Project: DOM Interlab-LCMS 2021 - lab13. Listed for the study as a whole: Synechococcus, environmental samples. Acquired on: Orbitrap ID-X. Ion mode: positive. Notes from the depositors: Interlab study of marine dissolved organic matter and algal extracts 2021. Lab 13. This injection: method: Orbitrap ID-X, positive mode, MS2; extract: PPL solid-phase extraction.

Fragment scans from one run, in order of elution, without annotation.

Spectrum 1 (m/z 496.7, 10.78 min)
MZ  norm. int.
355.5  35
369.5  42
387.6  69
401.6  50
405.6  42
415.6  56
419.6  49
429.6  60
429.7  43
433.6  38
447.6  35
447.6  100
447.7  50
461.7  52
461.7  54
465.7  36
479.7  70
479.7  34

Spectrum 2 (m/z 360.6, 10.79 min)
MZ  norm. int.
109.2  7
233.4  11
243.4  7
251.4  7
261.4  100
262.4  17
279.4  16
279.5  7
293.5  47
294.5  11
301.5  8
311.5  10
325.5  8
329.5  7
329.5  7
360.6  13

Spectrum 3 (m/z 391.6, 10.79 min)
MZ  norm. int.
149.2  100
225.4  24
239.3  20
239.4  20
271.4  21
297.4  20
299.4  34
299.5  39
313.5  23
315.5  22
331.5  26
341.5  30
343.5  39
359.5  41
375.6  30
391.6  68
391.6  70
391.7  19

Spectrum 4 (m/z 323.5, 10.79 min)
MZ  norm. int.
81.2  73
93.2  18
107.2  18
109.2  57
119.2  23
131.2  28
145.2  29
147.2  21
149.2  22
159.3  18
161.3  29
217.4  39
273.5  100
291.5  79
305.5  63
323.5  37

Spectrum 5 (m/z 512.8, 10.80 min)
MZ  norm. int.
164.2  33
371.5  37
385.5  32
385.6  34
397.6  38
403.6  45
431.6  44
431.6  40
435.6  31
445.6  37
445.7  47
463.7  100
463.7  64
464.7  51
477.7  36
477.7  34
495.7  40
495.7  31

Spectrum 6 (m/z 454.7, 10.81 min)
MZ  norm. int.
129.2  28
187.3  21
299.5  24
313.5  27
317.5  23
327.5  32
345.5  48
355.5  22
359.5  34
363.5  24
373.5  46
377.6  35
387.6  41
405.6  22
405.6  100
419.6  38
419.7  16
437.7  47

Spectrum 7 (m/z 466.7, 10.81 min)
MZ  norm. int.
311.5  28
325.5  26
329.5  27
339.5  27
357.5  53
371.6  43
375.6  27
385.5  41
389.6  40
399.6  42
399.6  29
403.6  27
417.6  100
431.6  43
431.7  26
435.6  41
449.7  61
449.7  30

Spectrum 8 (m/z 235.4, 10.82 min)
MZ  norm. int.
57.1  85
81.2  14
93.2  17
95.2  12
105.2  12
110.1  10
119.2  16
133.2  20
147.2  13
154.1  9
161.2  13
161.3  17
175.2  16
175.3  29
179.2  40
235.4  100
235.4  27
235.4  16

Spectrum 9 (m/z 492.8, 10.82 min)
MZ  norm. int.
85.1  6
95.2  5
113.1  7
155.2  8
173.2  8
254.5  6
266.5  7
284.6  54
285.6  10
302.6  55
303.6  13
308.6  5
326.6  14
344.7  9
367.7  10
456.8  10
474.8  14
492.8  100

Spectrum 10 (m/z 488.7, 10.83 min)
MZ  norm. int.
107.2  38
173.5  47
315.4  40
319.5  56
347.5  46
375.5  42
379.6  63
389.5  43
407.6  78
421.6  50
421.6  42
439.6  100
440.6  54
457.6  39
457.7  42
471.7  49
488.7  57
488.9  49

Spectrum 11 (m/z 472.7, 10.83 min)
MZ  norm. int.
95.2  26
313.5  32
317.5  25
331.5  34
345.5  44
363.5  33
373.5  41
381.6  30
391.6  54
395.6  33
405.6  44
405.6  25
423.6  31
423.6  100
424.6  29
437.7  25
455.7  31
472.7  30

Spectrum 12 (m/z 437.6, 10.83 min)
MZ  norm. int.
173.5  43
285.4  37
313.5  37
327.5  62
345.5  47
359.5  37
371.6  48
373.5  35
387.6  39
389.5  74
389.6  61
403.6  44
405.6  53
421.6  40
421.6  59
437.6  100
437.7  29

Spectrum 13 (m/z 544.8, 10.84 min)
MZ  norm. int.
125.2  51
147.3  49
155.2  51
167.2  47
385.5  55
417.6  61
431.6  47
445.6  68
463.6  51
463.7  89
495.7  76
495.7  100
496.7  52
496.7  48
509.7  61
513.7  47
544.8  77
544.9  81

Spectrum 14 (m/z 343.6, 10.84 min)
MZ  norm. int.
81.2  34
93.2  28
95.2  27
107.2  24
109.2  19
119.2  24
121.2  33
133.2  19
139.2  12
185.3  21
249.4  24
259.4  20
275.5  100
277.5  40
279.4  24
293.5  40
295.5  37
343.7  18

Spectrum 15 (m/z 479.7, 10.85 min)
MZ  norm. int.
353.5  22
369.5  18
371.6  30
385.6  26
399.6  30
403.6  23
413.6  33
429.6  18
431.6  38
431.6  71
445.7  40
447.6  20
461.7  18
463.7  25
463.7  53
479.7  35
479.7  100
479.7  43

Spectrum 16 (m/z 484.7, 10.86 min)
MZ  norm. int.
173.5  16
320.6  100
321.6  38
322.6  22
343.5  17
357.5  17
375.6  20
385.5  13
393.6  16
403.6  21
407.6  18
417.6  24
417.6  15
435.6  47
435.7  14
436.6  15
449.7  18
467.7  19

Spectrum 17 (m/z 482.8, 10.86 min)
MZ  norm. int.
313.5  35
327.5  34
355.5  42
373.5  52
373.6  37
387.6  37
401.6  44
401.6  48
405.6  44
415.6  35
415.6  57
433.6  100
433.7  100
434.6  39
447.7  72
451.6  36
465.7  63
465.7  47

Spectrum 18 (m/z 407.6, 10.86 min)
MZ  norm. int.
255.4  31
283.4  25
287.4  36
297.4  38
315.5  37
329.5  39
343.5  27
347.5  27
357.5  30
359.5  40
373.6  27
375.6  52
391.6  40
407.6  34
407.6  100
407.6  40
407.7  15
407.8  19

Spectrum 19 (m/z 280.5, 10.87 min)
MZ  norm. int.
57.1  23
71.2  25
89.1  69
107.2  4
130.2  5
133.2  12
151.2  100
203.3  2
239.4  2
248.4  5
249.4  3
263.5  8
280.4  5

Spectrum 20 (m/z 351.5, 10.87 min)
MZ  norm. int.
83.1  72
121.2  23
147.3  24
167.2  54
173.5  24
181.3  31
219.3  60
231.4  37
251.4  86
259.4  26
273.4  35
291.4  31
301.4  35
319.5  38
351.5  100
351.6  36

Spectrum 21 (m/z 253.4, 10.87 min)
MZ  norm. int.
81.2  20
93.2  18
95.2  23
107.2  15
115.2  8
119.2  16
123.2  13
133.2  19
137.2  26
137.2  22
175.3  20
179.3  51
193.3  14
193.4  18
221.4  35
225.4  19
253.4  100

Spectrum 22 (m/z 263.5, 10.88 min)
MZ  norm. int.
57.1  43
71.2  37
89.1  100
107.2  6
121.2  2
130.2  3
133.2  14
151.2  48
173.5  3
203.3  3
203.3  2
263.4  3
263.5  4
263.5  3

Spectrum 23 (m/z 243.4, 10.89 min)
MZ  norm. int.
55.1  4
81.2  26
83.2  10
95.2  40
105.2  13
119.2  22
123.2  18
133.2  18
135.3  12
137.3  15
147.3  11
161.3  78
171.3  24
179.3  47
189.3  31
207.3  16
243.4  100

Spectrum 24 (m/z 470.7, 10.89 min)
MZ  norm. int.
173.5  37
301.4  43
343.5  36
343.5  38
361.5  44
375.6  36
379.6  30
389.5  60
389.6  38
393.6  41
403.6  38
403.6  67
421.6  100
421.6  79
435.6  37
435.7  50
453.7  38
453.7  33

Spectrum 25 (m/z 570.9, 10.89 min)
MZ  norm. int.
260.3  100
411.6  15
443.6  20
461.6  14
471.7  24
489.7  30
503.7  18
503.7  28
504.7  15
521.7  39
521.8  36
522.8  19
535.7  16
535.8  20
536.8  17
553.8  16
570.8  16
570.9  44

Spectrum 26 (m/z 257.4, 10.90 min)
MZ  norm. int.
81.2  17
83.2  7
95.2  25
105.2  10
119.2  14
123.2  12
133.2  12
135.3  7
137.3  10
147.3  8
161.3  60
171.3  16
179.3  36
189.3  26
207.3  24
243.4  100

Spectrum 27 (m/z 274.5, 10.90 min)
MZ  norm. int.
81.2  8
95.2  14
105.2  7
119.2  9
133.2  8
147.3  8
161.3  43
171.3  11
179.3  38
189.3  22
207.3  49
225.4  33
239.4  27
243.4  100
257.4  11
274.5  16

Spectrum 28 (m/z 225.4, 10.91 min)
MZ  norm. int.
55.1  38
67.1  34
81.2  77
83.2  34
91.1  37
93.2  40
95.2  85
105.2  51
118.1  43
119.2  59
123.2  39
133.2  40
141.1  42
161.3  87
171.3  37
179.3  44
189.3  48
225.4  100

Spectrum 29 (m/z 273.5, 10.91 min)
MZ  norm. int.
95.2  24
105.2  29
119.2  58
131.2  42
133.2  29
145.2  32
161.3  39
161.3  38
179.3  29
207.3  45
225.4  30
239.4  25
243.4  76
273.4  28
273.5  100
273.6  39

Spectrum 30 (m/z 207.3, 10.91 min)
MZ  norm. int.
81.2  24
85.0  100
91.1  15
93.2  16
95.2  18
103.1  22
105.2  17
119.2  20
123.2  18
126.1  27
133.2  17
144.1  21
147.3  30
161.3  28
171.3  23
179.3  34
189.3  37
207.3  66
